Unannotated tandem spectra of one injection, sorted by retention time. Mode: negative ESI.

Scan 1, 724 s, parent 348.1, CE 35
# m/z	intensità %
207.0	95
208.1	5
278.8	4
290.9	23
304.0	100
305.0	7

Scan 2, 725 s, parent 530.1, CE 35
# m/z	intensità %
223.1	6
254.0	6
272.0	7
288.0	4
306.0	100
307.2	14
348.7	5
460.2	7
460.9	31
462.1	12
462.8	29
468.0	28
470.9	12
482.7	6
484.0	9
484.9	7
511.9	81
512.9	16

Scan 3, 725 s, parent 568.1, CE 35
# m/z	intensità %
207.0	31
218.6	4
304.0	15
327.0	4
348.0	100
415.8	6
480.2	3
483.8	9
484.7	5
494.8	3
497.1	4
498.9	5
500.1	9
510.8	5
520.6	12
521.8	20
523.0	5
540.0	3

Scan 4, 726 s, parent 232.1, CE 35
# m/z	intensità %
146.9	2
163.0	3
164.0	100
165.1	15
168.1	3
184.9	5
186.5	2

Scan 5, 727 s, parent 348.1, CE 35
# m/z	intensità %
207.0	98
208.1	3
279.1	2
290.9	21
304.0	100
305.1	7

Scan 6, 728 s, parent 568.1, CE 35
# m/z	intensità %
207.1	18
218.1	3
304.1	12
347.9	100
349.0	3
416.0	6
462.5	2
478.3	3
483.7	5
484.7	4
498.4	4
499.8	3
500.8	6
520.2	3
521.4	14
522.2	7
523.1	2
549.0	2

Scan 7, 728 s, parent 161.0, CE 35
# m/z	intensità %
70.8	3
73.0	4
74.7	5
89.0	10
90.0	5
98.9	3
101.1	6
112.9	42
116.0	15
124.9	45
130.1	4
131.0	20
132.1	4
133.0	6
143.0	8
143.8	3
145.0	3
160.9	100

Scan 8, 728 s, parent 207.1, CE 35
# m/z	intensità %
73.9	16
145.8	4
161.0	100
162.2	6
163.0	21
164.0	5
173.0	67
174.0	12
180.1	3
189.1	7

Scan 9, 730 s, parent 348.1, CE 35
# m/z	intensità %
207.0	97
208.1	3
279.0	3
290.8	26
304.0	100
305.1	5

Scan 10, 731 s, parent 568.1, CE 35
# m/z	intensità %
207.1	9
218.2	3
219.0	3
304.2	12
324.8	3
346.0	4
347.9	100
349.0	7
416.0	4
416.8	7
482.1	3
483.7	3
498.8	5
499.8	6
500.6	7
521.8	26
522.8	3
549.8	5

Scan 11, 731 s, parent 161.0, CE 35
# m/z	intensità %
72.7	3
85.1	6
97.1	5
99.0	4
100.8	5
103.0	2
104.9	3
113.0	18
115.9	7
117.0	10
124.9	41
130.0	5
130.9	23
132.9	6
143.0	18
143.9	4
145.3	3
161.0	100

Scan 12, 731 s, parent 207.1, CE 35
# m/z	intensità %
73.8	26
139.0	4
145.9	2
160.9	100
161.8	6
162.9	30
163.9	8
172.9	91
173.9	11
189.0	14

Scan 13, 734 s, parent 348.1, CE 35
# m/z	intensità %
207.0	95
208.0	5
278.9	3
291.0	28
302.1	3
304.0	100
305.0	6

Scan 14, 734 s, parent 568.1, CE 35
# m/z	intensità %
207.1	20
218.1	11
304.0	23
345.9	4
347.7	100
348.8	4
431.0	4
431.9	4
438.9	3
483.9	4
484.8	3
495.0	4
498.9	5
500.0	4
500.8	4
520.5	6
521.6	17
522.7	8

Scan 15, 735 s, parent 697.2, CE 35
# m/z	intensità %
207.1	23
347.8	55
348.8	17
409.2	12
515.2	19
537.9	21
593.1	100
594.1	13
599.5	95
600.4	42
601.5	31
612.5	18
618.9	22
620.0	14
628.8	13
649.6	15
651.1	84
653.0	45

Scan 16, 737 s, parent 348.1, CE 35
# m/z	intensità %
206.9	100
208.1	3
278.9	2
290.9	26
302.0	3
304.0	96
305.0	6

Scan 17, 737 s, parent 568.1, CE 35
# m/z	intensità %
207.1	20
218.1	5
219.0	5
304.1	16
305.0	4
345.9	3
347.8	100
348.9	4
478.9	3
484.1	5
484.9	6
499.0	3
500.0	4
500.9	3
510.8	3
520.9	13
521.8	20
522.8	3

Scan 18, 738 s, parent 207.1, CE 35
# m/z	intensità %
73.9	22
104.8	2
134.0	3
145.9	4
160.5	7
161.1	100
162.1	9
163.1	18
164.0	2
173.0	91
174.0	12
174.8	2
179.0	2
180.0	3
189.0	5
190.0	3

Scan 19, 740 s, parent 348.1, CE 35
# m/z	intensità %
207.0	96
208.1	4
278.9	3
290.9	30
302.0	2
303.9	100
305.1	6

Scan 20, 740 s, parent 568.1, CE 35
# m/z	intensità %
206.9	22
218.9	5
303.9	18
347.9	100
348.8	6
416.0	4
482.4	4
484.0	4
498.7	6
500.7	5
509.8	2
510.8	3
520.6	7
521.7	18
522.7	11
548.8	3
551.2	4

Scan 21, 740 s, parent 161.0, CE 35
# m/z	intensità %
72.8	2
83.0	5
88.8	13
92.8	4
96.9	10
98.9	2
100.9	10
112.9	39
115.2	3
116.1	6
117.0	3
124.9	39
126.1	2
129.9	6
131.0	28
133.0	11
143.0	18
161.0	100

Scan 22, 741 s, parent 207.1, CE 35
# m/z	intensità %
74.0	23
100.9	2
134.1	2
145.9	6
160.9	100
162.0	7
163.0	30
163.9	8
173.0	91
174.0	9
189.0	9

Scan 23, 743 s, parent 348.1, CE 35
# m/z	intensità %
207.0	97
208.1	3
278.9	3
290.8	26
304.0	100
305.1	6

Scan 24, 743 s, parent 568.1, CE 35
# m/z	intensità %
207.0	15
218.9	5
304.1	7
322.9	2
347.8	100
348.9	3
436.8	2
484.0	5
484.8	2
498.2	3
499.9	6
511.0	2
520.2	3
521.8	18
523.0	6
548.9	2

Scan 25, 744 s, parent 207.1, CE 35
# m/z	intensità %
74.0	20
134.0	4
139.0	3
146.1	4
160.9	100
162.3	6
162.9	25
163.9	6
173.0	70
174.0	11
189.0	7

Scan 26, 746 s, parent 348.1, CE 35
# m/z	intensità %
207.0	97
208.0	4
278.9	3
290.8	28
304.0	100
305.0	7

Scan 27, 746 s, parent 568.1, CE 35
# m/z	intensità %
207.0	29
218.9	5
304.1	15
305.1	2
323.1	4
347.8	100
415.8	8
430.8	3
482.5	4
484.1	5
498.7	7
500.9	5
508.0	2
520.4	7
521.6	29
522.6	11
554.6	4

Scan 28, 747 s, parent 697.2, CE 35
# m/z	intensità %
207.1	21
347.9	98
452.9	17
476.1	11
541.1	15
545.9	15
593.0	100
599.3	58
600.4	29
601.4	20
613.0	12
619.1	45
640.7	15
650.0	26
651.0	71
652.0	20
652.9	41
654.0	14

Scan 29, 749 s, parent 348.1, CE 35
# m/z	intensità %
207.0	94
208.0	3
278.9	3
290.9	28
304.0	100
305.1	5

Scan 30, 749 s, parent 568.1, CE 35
# m/z	intensità %
207.1	22
218.7	6
304.0	12
323.9	2
347.9	100
348.9	6
415.9	3
416.9	2
431.0	3
469.7	2
482.9	2
484.2	7
485.0	4
499.8	4
500.7	7
521.0	5
521.8	28
522.8	5

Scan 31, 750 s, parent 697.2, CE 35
# m/z	intensità %
347.8	61
537.9	48
560.8	21
583.0	21
593.0	81
594.2	37
599.5	58
600.3	23
601.3	24
612.5	18
619.0	35
620.1	24
628.3	21
638.6	37
640.8	48
649.8	40
650.9	100
653.2	86

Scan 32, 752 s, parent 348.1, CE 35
# m/z	intensità %
207.0	97
208.1	4
279.0	3
290.8	28
304.0	100
305.0	7

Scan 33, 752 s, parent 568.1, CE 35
# m/z	intensità %
207.1	17
304.2	20
347.3	8
348.0	100
348.8	5
400.7	3
415.8	5
416.8	4
432.3	10
482.8	8
483.9	4
484.6	8
499.2	5
500.0	7
520.6	11
521.8	22
522.7	9
524.4	3

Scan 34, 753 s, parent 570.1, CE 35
# m/z	intensità %
207.1	26
207.9	5
304.0	11
305.0	5
347.9	100
349.0	18
349.9	10
416.9	7
484.1	5
485.0	8
486.6	6
500.8	6
502.0	7
521.8	6
522.7	11
523.9	14
524.8	12
551.3	5

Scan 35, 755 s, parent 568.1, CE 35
# m/z	intensità %
207.0	27
219.0	3
304.1	22
347.8	100
349.0	10
416.1	7
432.5	3
456.0	2
482.8	9
484.0	3
484.7	7
498.9	3
501.0	4
510.8	3
520.9	4
521.9	13
522.6	3
524.1	3

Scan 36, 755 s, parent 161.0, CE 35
# m/z	intensità %
73.0	3
74.9	3
82.1	2
85.1	3
89.0	12
98.9	6
100.8	14
112.9	19
116.1	6
116.9	3
118.0	3
124.9	58
130.1	8
131.0	17
133.1	3
141.1	2
142.9	18
161.0	100

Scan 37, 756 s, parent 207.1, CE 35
# m/z	intensità %
71.9	2
73.8	19
134.1	3
146.0	2
161.1	100
162.0	5
163.0	22
163.8	5
173.0	85
174.0	8
189.0	8
190.1	3
207.1	2

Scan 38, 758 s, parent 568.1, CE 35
# m/z	intensità %
207.0	12
218.9	3
304.1	17
322.3	3
347.8	100
348.9	8
416.6	6
444.7	2
478.7	4
484.3	6
494.6	3
500.7	9
501.8	3
509.0	2
520.7	8
521.7	35
522.9	8
559.1	3

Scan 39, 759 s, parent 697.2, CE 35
# m/z	intensità %
347.9	99
494.1	21
514.8	10
538.0	20
593.0	100
594.4	15
599.4	96
600.3	26
601.4	47
605.8	16
619.1	40
620.1	20
628.9	11
640.7	25
649.5	19
651.1	43
651.8	10
653.0	36

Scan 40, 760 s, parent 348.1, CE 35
# m/z	intensità %
207.0	96
208.1	4
278.9	3
290.9	27
304.0	100
305.0	5

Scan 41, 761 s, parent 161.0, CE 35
# m/z	intensità %
72.7	4
82.8	7
89.0	4
92.9	7
98.0	7
100.9	9
113.0	19
115.0	6
115.9	4
116.6	5
124.9	45
125.7	3
131.0	24
133.1	17
135.0	4
143.1	17
153.0	3
160.9	100

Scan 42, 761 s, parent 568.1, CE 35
# m/z	intensità %
207.1	26
304.0	19
324.7	3
347.9	100
348.9	4
405.3	2
416.1	2
417.1	6
431.3	2
484.4	4
498.8	9
500.9	4
508.9	2
521.0	5
521.7	21
522.7	6
524.6	4
549.7	3

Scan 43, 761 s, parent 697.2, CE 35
# m/z	intensità %
207.0	35
304.0	23
347.7	100
494.3	32
537.9	95
561.7	19
581.2	17
593.0	57
599.2	71
600.3	34
619.0	94
620.2	36
640.7	23
649.8	20
650.8	59
651.5	23
653.0	47
678.7	25

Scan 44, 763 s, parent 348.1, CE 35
# m/z	intensità %
207.0	100
208.1	4
278.9	3
290.8	27
304.0	94
305.0	5

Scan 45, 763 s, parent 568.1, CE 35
# m/z	intensità %
207.0	15
218.8	3
304.0	15
322.0	3
323.0	3
347.8	100
349.0	4
415.9	3
432.7	3
467.9	4
484.9	4
498.8	7
500.7	5
507.4	3
509.0	5
521.5	12
522.5	8
549.2	4

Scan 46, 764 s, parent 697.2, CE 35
# m/z	intensità %
207.0	26
304.1	23
347.8	63
537.9	38
567.3	16
582.0	18
593.0	85
594.2	19
599.3	100
600.2	34
601.2	28
619.1	66
629.0	14
638.6	26
650.5	39
651.5	36
653.0	28
653.9	24

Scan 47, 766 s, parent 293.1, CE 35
# m/z	intensità %
88.9	33
101.0	40
112.9	66
113.9	10
118.9	38
131.0	79
142.8	27
162.9	24
164.0	7
164.9	16
218.9	17
220.0	6
224.0	7
224.9	8
234.5	11
247.1	9
275.0	100
276.0	7

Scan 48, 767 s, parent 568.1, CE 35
# m/z	intensità %
207.0	17
218.9	3
304.1	20
324.5	5
347.2	3
347.9	100
349.0	6
415.9	4
432.9	2
484.0	5
484.8	5
499.9	3
500.8	3
507.8	4
509.4	2
520.7	9
521.7	26
522.9	10

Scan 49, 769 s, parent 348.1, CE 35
# m/z	intensità %
206.9	100
208.1	4
279.0	3
290.8	26
302.7	2
304.0	96
305.1	7

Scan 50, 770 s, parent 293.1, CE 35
# m/z	intensità %
88.9	27
101.0	42
113.0	63
114.1	4
119.0	55
130.9	100
131.9	5
143.1	10
156.9	6
162.9	15
165.0	4
178.9	4
219.0	12
223.9	10
246.9	5
248.7	5
275.1	79
276.0	15

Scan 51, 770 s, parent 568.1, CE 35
# m/z	intensità %
207.0	14
304.1	17
347.3	6
348.0	100
348.8	3
416.4	2
463.1	2
481.5	3
482.8	5
483.7	3
484.6	5
499.8	3
500.5	3
501.1	5
509.1	2
521.1	5
521.8	10
522.5	6

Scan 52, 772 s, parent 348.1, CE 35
# m/z	intensità %
207.0	93
208.0	4
278.9	4
290.9	28
304.0	100
305.0	7

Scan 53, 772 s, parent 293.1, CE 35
# m/z	intensità %
89.0	20
100.9	59
112.9	100
119.0	68
131.0	86
143.0	22
161.0	6
162.9	11
178.9	9
218.9	6
223.9	11
234.6	5
247.9	5
248.9	5
251.2	11
266.3	5
275.0	87
276.1	13

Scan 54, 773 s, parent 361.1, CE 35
# m/z	intensità %
293.1	7
315.0	100
316.0	12

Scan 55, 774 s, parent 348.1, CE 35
# m/z	intensità %
207.0	95
208.1	4
278.8	3
290.8	28
304.0	100
305.0	7

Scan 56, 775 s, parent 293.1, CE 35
# m/z	intensità %
88.9	37
95.0	4
100.9	45
113.0	80
118.9	53
124.9	4
130.9	91
131.9	4
143.0	12
149.1	9
156.9	7
162.8	18
164.9	6
219.0	9
223.9	7
246.9	5
275.1	100
276.0	13

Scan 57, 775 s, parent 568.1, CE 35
# m/z	intensità %
207.0	23
219.0	4
304.1	22
347.8	100
348.8	9
473.4	3
474.2	3
476.1	3
482.8	3
483.8	6
484.5	8
500.9	3
510.4	4
520.7	12
522.0	18
522.9	9
547.1	4
550.2	8

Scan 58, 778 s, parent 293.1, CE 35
# m/z	intensità %
87.0	7
88.9	30
101.0	51
112.9	98
118.9	56
131.0	78
143.0	16
156.9	10
161.1	7
162.9	35
165.1	10
208.9	10
218.9	39
220.0	8
223.9	19
225.0	8
275.1	100
276.2	10

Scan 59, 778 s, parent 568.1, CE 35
# m/z	intensità %
207.0	24
208.0	2
219.0	6
304.1	14
347.9	100
349.0	3
416.0	4
484.1	4
498.6	5
499.7	4
511.1	5
520.7	9
521.8	19
548.2	2

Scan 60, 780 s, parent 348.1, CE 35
# m/z	intensità %
207.0	100
208.0	5
278.8	3
290.9	26
304.0	100
305.1	8

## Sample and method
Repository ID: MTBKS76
